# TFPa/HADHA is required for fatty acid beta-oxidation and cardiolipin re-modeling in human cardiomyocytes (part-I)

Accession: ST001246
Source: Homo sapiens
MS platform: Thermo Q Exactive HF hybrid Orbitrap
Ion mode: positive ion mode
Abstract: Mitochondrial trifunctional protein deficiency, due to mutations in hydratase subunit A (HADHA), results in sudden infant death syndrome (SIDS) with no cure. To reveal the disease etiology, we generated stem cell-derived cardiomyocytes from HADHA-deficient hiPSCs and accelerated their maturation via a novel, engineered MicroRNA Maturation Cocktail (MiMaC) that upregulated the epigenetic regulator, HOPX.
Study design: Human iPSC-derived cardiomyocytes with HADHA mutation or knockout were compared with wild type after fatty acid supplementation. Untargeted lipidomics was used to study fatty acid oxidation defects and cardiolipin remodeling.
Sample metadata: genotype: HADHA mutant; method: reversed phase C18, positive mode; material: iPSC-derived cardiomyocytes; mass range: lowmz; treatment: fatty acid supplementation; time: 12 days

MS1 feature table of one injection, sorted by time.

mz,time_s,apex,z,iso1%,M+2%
493.4081,628,4.3e5,-,-,-
908.7635,628,3.9e5,-,-,-
999.9034,628,3.5e5,-,-,-
130.1636,628,2.5e5,-,-,-
279.1770,628,2.2e5,-,-,-
281.1650,629,9.7e5,-,-,-
810.7557,629,6.3e5,-,-,-
167.0339,629,6.2e5,-,-,-
218.0843,629,2.5e5,-,-,-
194.1174,629,2.5e5,-,-,-
214.0800,630,1.4e6,-,-,-
214.1011,630,9.9e5,-,-,-
211.1935,630,6.6e5,-,-,-
138.0913,630,2.2e5,-,-,-
324.2168,630,7.2e5,1,24,-
130.1647,630,3.1e5,-,-,-
413.2661,630,3.0e5,-,-,-
279.1452,630,3.0e5,-,-,-
836.7702,631,2.9e6,1,61,17
811.7567,631,4.3e5,-,-,-
265.1436,631,3.1e5,-,-,-
464.3734,631,3.1e5,-,-,-
841.7241,631,2.2e5,-,-,-
213.1908,631,2.1e5,-,-,-
279.1412,632,2.8e5,-,-,-
867.7419,632,2.8e5,-,-,-
967.8464,632,2.1e5,-,-,-
1010.9110,632,3.0e6,1,91,30
862.7862,632,3.0e6,1,67,27
926.7297,632,6.1e5,-,-,-
130.1612,632,5.9e5,-,-,-
948.7481,632,5.0e5,-,-,-
989.7297,632,4.7e5,1,55,-
744.6652,632,3.6e5,-,-,-
964.8309,632,3.2e5,-,-,-
1055.8835,632,3.1e5,-,-,-
393.2906,632,3.0e5,-,-,-
999.7609,632,2.8e5,-,-,-
231.7000,633,1.6e6,-,-,-
956.8531,633,1.4e6,1,20,-
982.8770,633,1.1e6,-,-,-
926.9270,633,1.1e6,-,-,-
231.7074,633,9.2e5,-,-,-
968.8607,633,7.9e5,1,45,-
926.9029,633,7.9e5,-,-,-
231.9582,633,6.5e5,-,-,-
283.2745,633,4.5e5,-,-,-
926.9581,633,4.2e5,-,-,-
480.3958,633,3.7e5,-,-,-
502.3164,633,3.3e5,-,-,-
933.8644,633,3.1e5,-,-,-
745.6695,633,2.9e5,-,-,-
878.7999,634,3.1e5,-,-,-
960.7964,634,2.9e5,-,-,-
927.9295,634,6.9e5,-,-,-
1008.8940,634,5.9e5,1,63,-
1054.8778,634,4.6e5,-,-,-
232.2019,634,3.5e5,-,-,-
806.7590,634,2.5e5,-,-,-
945.8663,635,1.3e6,-,-,-
947.7452,635,8.2e5,-,-,-
238.2036,635,7.9e5,2,24,-
238.4545,635,5.6e5,-,-,-
973.7613,635,5.2e5,1,86,-
238.2114,635,4.7e5,-,-,-
238.4620,635,3.5e5,-,-,-
960.8847,635,3.0e5,-,-,-
888.8011,635,2.4e6,1,60,24
877.7952,635,1.6e6,-,-,-
1036.9258,635,1.6e6,1,70,-
983.8835,635,5.6e5,-,-,-
180.1594,635,5.1e5,-,-,-
832.7743,635,4.2e5,-,-,-
973.8920,635,3.7e5,-,-,-
532.4402,635,3.1e5,-,-,-
121.0284,635,3.3e5,-,-,-
225.2092,636,4.7e5,-,-,-
213.1908,636,2.6e5,-,-,-
151.0277,636,2.4e5,-,-,-
279.1521,636,7.0e5,-,-,-
381.2829,636,6.4e5,-,-,-
212.0741,636,4.2e5,-,-,-
138.0913,636,2.3e5,-,-,-
663.4541,636,2.3e5,-,-,-
325.2206,636,2.1e5,-,-,-
214.1053,637,4.2e5,-,-,-
224.2008,637,2.1e5,-,-,-
301.1408,637,1.7e6,-,-,-
963.7159,637,2.3e5,-,-,-
413.2664,638,4.6e5,-,-,-
338.2326,638,4.5e5,-,-,-
393.2906,638,3.7e5,-,-,-
195.1227,638,2.7e5,-,-,-
226.9513,638,2.6e5,-,-,-
323.1965,638,2.5e5,-,-,-
983.8030,638,1.5e6,1,68,24
129.1022,638,7.9e5,-,-,-
167.0339,638,6.0e5,-,-,-
1049.9286,638,5.1e5,1,56,-
247.1666,638,3.0e5,-,-,-
269.2262,638,2.5e5,-,-,-
480.3957,638,2.4e5,-,-,-
750.5573,638,2.2e5,-,-,-
135.0837,638,6.2e5,-,-,-
990.7322,638,2.3e5,1,92,-
1062.9404,639,3.7e5,1,70,-
302.1443,639,3.6e5,-,-,-
432.2381,639,2.4e5,-,-,-
214.0800,639,1.4e6,-,-,-
214.1018,639,1.0e6,-,-,-
214.0741,640,4.9e5,-,-,-
887.7461,640,3.8e5,-,-,-
949.7504,640,2.6e5,-,-,-
856.7786,640,2.8e6,1,62,39
914.8162,640,2.5e6,1,82,23
367.2672,640,1.9e6,1,7,-
998.9026,640,1.8e6,1,29,-
940.8315,640,1.5e6,-,-,-
231.6999,640,1.5e6,2,23,-
231.9507,640,9.6e5,-,-,-
231.7074,640,8.9e5,-,-,-
942.8405,640,6.1e5,-,-,-
1048.9276,640,6.1e5,-,-,-
625.5192,640,5.9e5,-,-,-
927.9292,640,5.7e5,-,-,-
231.9580,640,5.2e5,-,-,-
888.7507,640,4.9e5,-,-,-
913.7634,640,4.0e5,1,62,-
599.5037,640,3.7e5,1,37,-
1009.8186,640,3.6e5,-,-,-
195.1573,640,3.1e5,-,-,-
829.7257,641,1.7e6,1,50,-
908.8621,641,1.4e6,1,66,-
934.8241,641,7.7e5,1,89,-
153.1385,641,3.6e5,-,-,-
931.8267,641,2.6e5,-,-,-
551.5027,642,2.3e6,-,-,-
850.8628,642,1.8e6,-,-,-
906.8471,642,1.6e6,1,77,-
941.8344,642,1.0e6,-,-,-
206.1889,642,7.1e5,-,-,-
833.7793,642,4.0e5,-,-,-
206.4400,642,3.7e5,-,-,-
213.2000,642,3.2e5,-,-,-
827.7800,643,2.3e6,-,-,-
917.8284,643,9.7e5,1,91,-
892.8256,643,8.9e5,-,-,-
871.7155,643,4.2e5,-,-,-
350.2542,643,3.2e5,-,-,-
932.8616,644,2.5e6,1,54,-
219.4538,644,2.3e6,-,-,-
212.6990,644,2.3e6,-,-,-
212.9432,644,2.2e6,-,-,-
225.9507,644,1.8e6,-,-,-
212.9498,644,1.3e6,-,-,-
552.5071,644,1.3e6,-,-,-
897.7304,644,9.1e5,1,38,-
891.8140,644,7.5e5,-,-,-
603.5340,644,1.7e6,1,53,-
975.9042,644,9.4e5,-,-,-
158.0232,645,2.7e5,-,-,-
225.7000,646,2.9e6,2,21,-
225.7071,646,1.8e6,2,18,-
883.7589,646,1.6e6,-,-,-
225.9578,646,1.3e6,-,-,-
903.7149,646,1.1e6,-,-,-
959.8832,646,7.4e5,-,-,-
943.8442,646,5.9e5,-,-,-
987.9142,646,2.9e6,-,-,-
216.0948,646,8.9e5,-,-,-
944.8573,646,7.3e5,-,-,-
160.0228,646,7.3e5,-,-,-
695.6517,646,2.5e5,-,-,-
214.1017,646,1.1e6,-,-,-
214.0742,646,4.3e5,-,-,-
923.7456,647,6.7e5,-,-,-
200.0739,647,6.2e5,-,-,-
958.8781,647,1.5e6,-,-,-
988.9193,647,1.2e6,-,-,-
903.9038,647,1.1e6,-,-,-
806.7609,647,5.1e5,1,73,-
575.5041,647,4.3e5,-,-,-
945.8662,647,4.2e5,-,-,-
966.7357,647,3.3e5,-,-,-
858.7910,648,3.2e6,1,61,-
884.8061,648,3.1e6,1,67,20
832.7753,648,1.4e6,1,67,-
1030.8779,648,1.3e6,1,70,33
125.1074,648,6.0e5,-,-,-
1007.8705,648,4.4e5,-,-,-
1009.8210,648,3.8e5,-,-,-
924.7484,649,5.0e5,-,-,-
957.7906,649,4.9e5,1,54,-
1048.9274,649,3.9e5,-,-,-
989.9231,649,3.7e5,-,-,-
910.7803,649,3.0e5,-,-,-
967.8523,649,2.5e5,-,-,-
932.7733,649,2.4e5,-,-,-
158.1539,649,2.4e5,-,-,-
214.0801,650,1.3e6,-,-,-
889.7629,650,3.7e5,-,-,-
149.0165,650,3.0e5,-,-,-
218.0845,650,2.2e5,-,-,-
720.6652,650,1.3e6,1,61,-
936.8390,650,8.5e5,1,44,24
983.8049,650,6.8e5,1,63,-
966.8481,650,3.0e5,-,-,-
965.7320,650,3.0e5,-,-,-
864.7517,650,2.9e5,-,-,-
210.0842,650,2.8e5,-,-,-
1049.9296,650,2.6e5,-,-,-
350.2543,650,2.5e5,-,-,-
992.8633,650,2.5e5,-,-,-
1000.9179,651,1.3e6,-,-,-
232.2039,651,9.9e5,-,-,-
782.7595,651,3.7e5,1,56,-
1057.8989,651,3.4e5,-,-,-
247.1665,651,3.1e5,-,-,-
971.8825,651,2.8e5,-,-,-
1013.9303,651,1.5e6,-,-,-
985.8974,651,4.2e5,-,-,-
124.0870,651,3.4e5,-,-,-
214.1467,652,3.3e5,-,-,-
936.7951,652,3.1e5,-,-,-
1056.8965,652,4.4e5,-,-,-
164.1362,652,3.6e5,-,-,-
232.4619,652,3.5e5,-,-,-
809.7789,652,7.6e5,-,-,-
232.4546,652,6.1e5,-,-,-
232.2113,652,5.7e5,-,-,-
950.7652,652,4.2e5,-,-,-
991.7461,652,3.8e5,1,58,-
432.2383,652,2.3e5,-,-,-
269.2262,653,5.8e5,1,15,-
194.1175,653,2.2e5,-,-,-
1001.9212,654,3.8e5,-,-,-
1012.9267,654,2.7e6,-,-,-
808.7748,654,1.5e6,-,-,-
939.9106,654,1.1e6,1,44,26
874.7882,654,1.1e6,1,51,-
984.8937,654,9.3e5,-,-,-
866.8086,654,7.5e5,1,23,-
949.7613,654,7.1e5,-,-,-
1014.9327,654,6.3e5,-,-,-
868.8250,654,5.8e5,-,-,-
746.6818,654,5.2e5,1,44,-
1018.7651,654,3.0e5,-,-,-
810.7816,654,2.6e5,-,-,-
564.5434,654,2.4e5,-,-,-
897.8627,654,2.3e5,-,-,-
993.7479,654,2.2e5,-,-,-
232.7059,654,2.1e5,-,-,-
838.7856,655,1.3e6,1,61,-
953.9253,655,5.0e5,-,-,-
535.5091,655,2.8e5,-,-,-
368.2702,655,2.4e5,-,-,-
210.0584,655,2.3e5,-,-,-
975.7776,655,6.3e5,1,53,-
904.8690,655,4.5e5,1,70,-
214.1086,655,2.5e5,-,-,-
813.7300,655,2.1e5,-,-,-
865.8051,656,2.3e6,-,-,-
1039.9463,656,1.1e6,1,42,-
839.7461,656,8.2e5,1,55,-
238.7076,656,7.2e5,2,23,-
865.7614,656,7.2e5,1,84,26
561.5240,656,6.0e5,1,38,-
563.5400,656,5.3e5,-,-,-
238.9584,656,5.0e5,-,-,-
970.8775,656,4.1e5,-,-,-
238.7154,656,4.0e5,2,26,-
587.5403,656,3.9e5,-,-,-
537.5243,656,3.2e5,-,-,-
1017.7630,656,2.9e5,-,-,-
214.9527,656,2.5e5,-,-,-
1024.9265,656,3.0e6,1,78,33
916.8318,656,9.6e5,1,80,-
1050.9429,656,7.0e5,-,-,-
895.7723,656,4.3e5,-,-,-
238.9659,656,2.9e5,-,-,-
918.8852,656,2.5e5,-,-,-
817.7630,656,2.4e5,-,-,-
1019.7654,656,2.1e5,-,-,-
589.5551,656,2.1e5,-,-,-
447.3470,656,2.9e5,-,-,-
931.8884,656,2.8e5,-,-,-
350.2543,656,2.6e5,-,-,-
214.0800,657,1.1e6,-,-,-
279.1523,657,6.7e5,-,-,-
1051.9457,657,5.1e5,-,-,-
962.8104,657,3.7e5,-,-,-
918.8402,657,2.7e5,-,-,-
884.8069,658,2.2e6,1,69,-
1038.9429,658,1.7e6,-,-,-
936.8404,658,9.3e5,1,83,-
1010.9098,658,6.6e5,1,60,-
974.9021,658,3.8e5,1,20,-
996.8925,658,3.7e5,-,-,-
279.1452,658,3.0e5,-,-,-
653.5506,658,2.4e5,1,41,-
906.8309,658,2.3e5,-,-,-
135.0838,659,6.4e5,-,-,-
195.1574,659,2.9e5,-,-,-
772.6968,659,2.6e5,-,-,-
908.7755,659,1.5e6,-,-,-
889.7624,659,5.2e5,1,71,-
1065.9615,659,2.7e5,-,-,-
419.3157,659,2.2e5,-,-,-
915.7778,659,1.1e6,1,75,-
211.1936,659,6.2e5,-,-,-
225.2092,659,5.3e5,-,-,-
858.7914,659,3.2e5,-,-,-
212.0742,660,3.5e5,-,-,-
166.0975,660,2.1e5,-,-,-
214.0700,660,2.5e5,-,-,-
130.1532,660,2.2e5,-,-,-
464.3737,661,3.5e5,1,44,-
317.1150,661,2.6e5,-,-,-
413.2662,661,1.6e6,1,25,-
492.4046,661,1.4e6,1,31,-
324.2169,661,1.3e6,1,17,-
352.2483,661,1.2e6,1,21,-
167.0339,661,6.6e5,-,-,-
338.2327,661,6.1e5,-,-,-
891.7761,661,5.9e5,-,-,-
226.9514,661,4.8e5,-,-,-
121.0284,661,4.6e5,-,-,-
279.1410,661,3.9e5,-,-,-
216.9228,661,3.8e5,-,-,-
1064.9577,661,3.8e5,-,-,-
279.1772,661,3.7e5,-,-,-
130.1636,661,3.6e5,-,-,-
265.1437,661,3.5e5,-,-,-
941.7933,661,3.3e5,1,56,-
230.1401,661,3.2e5,-,-,-
435.3221,661,3.1e5,-,-,-
1076.9590,661,2.9e5,1,84,-
480.3958,661,2.9e5,-,-,-
214.1087,661,2.7e5,-,-,-
415.2117,661,2.3e5,-,-,-
1037.8493,661,2.2e5,-,-,-
985.8194,662,1.9e6,1,75,27
191.0703,662,1.6e6,-,-,-
1011.8351,662,1.0e6,1,72,24
1034.9010,662,4.7e5,1,40,-
393.2904,662,3.8e5,-,-,-
532.4396,662,3.1e5,-,-,-
1001.7910,662,2.4e5,1,53,-
1052.9477,662,2.3e5,-,-,-
436.3422,662,2.9e5,-,-,-
214.1054,662,4.5e5,-,-,-
323.1966,663,4.9e5,-,-,-
892.7807,663,2.7e5,-,-,-
138.0914,663,2.1e5,-,-,-
917.7915,664,6.2e5,1,73,-
857.7577,664,2.1e6,1,53,-
914.8444,664,1.4e6,-,-,-
1032.8956,664,1.3e6,-,-,-
214.1018,664,9.7e5,-,-,-
214.1451,664,2.8e5,-,-,-
968.8632,664,2.4e5,1,85,-
304.2116,665,4.2e5,-,-,-
153.1386,665,2.6e5,-,-,-
1033.8982,666,1.2e6,-,-,-
219.7003,666,2.6e6,-,-,-
908.8464,666,2.5e6,1,17,-
936.8908,666,1.8e6,1,59,22
219.7071,666,1.6e6,2,19,-
960.8944,666,1.2e6,-,-,-
942.8490,666,1.2e6,1,68,-
219.9579,666,9.9e5,-,-,-
213.1965,666,7.8e5,-,-,-
919.8434,666,5.9e5,-,-,-
899.7460,666,5.6e5,1,78,-
213.2028,666,5.0e5,-,-,-
915.8452,666,4.2e5,-,-,-
213.4476,666,3.9e5,-,-,-
976.9183,666,2.7e6,-,-,-
226.2039,666,2.3e6,2,22,-
934.8783,666,1.9e6,1,53,-
605.5496,666,1.7e6,1,38,-
579.5343,666,1.7e6,1,52,-
219.9510,666,1.5e6,-,-,-
879.7195,666,1.0e6,-,-,-
909.8425,666,2.7e5,-,-,-
226.2112,667,1.4e6,-,-,-
925.8892,667,2.3e5,-,-,-
963.8597,667,2.3e5,-,-,-
1000.9274,667,3.2e6,-,-,-
946.8753,667,8.6e5,1,53,-
920.8607,667,7.6e5,1,51,-
945.8578,667,6.6e5,-,-,-
258.0977,667,5.5e5,-,-,-
220.2020,667,5.4e5,-,-,-
232.7149,667,4.3e5,-,-,-
213.4533,667,2.4e5,-,-,-
226.4547,668,1.5e6,-,-,-
226.4619,668,9.5e5,-,-,-
977.9206,668,9.1e5,-,-,-
551.5038,668,7.5e5,1,34,-
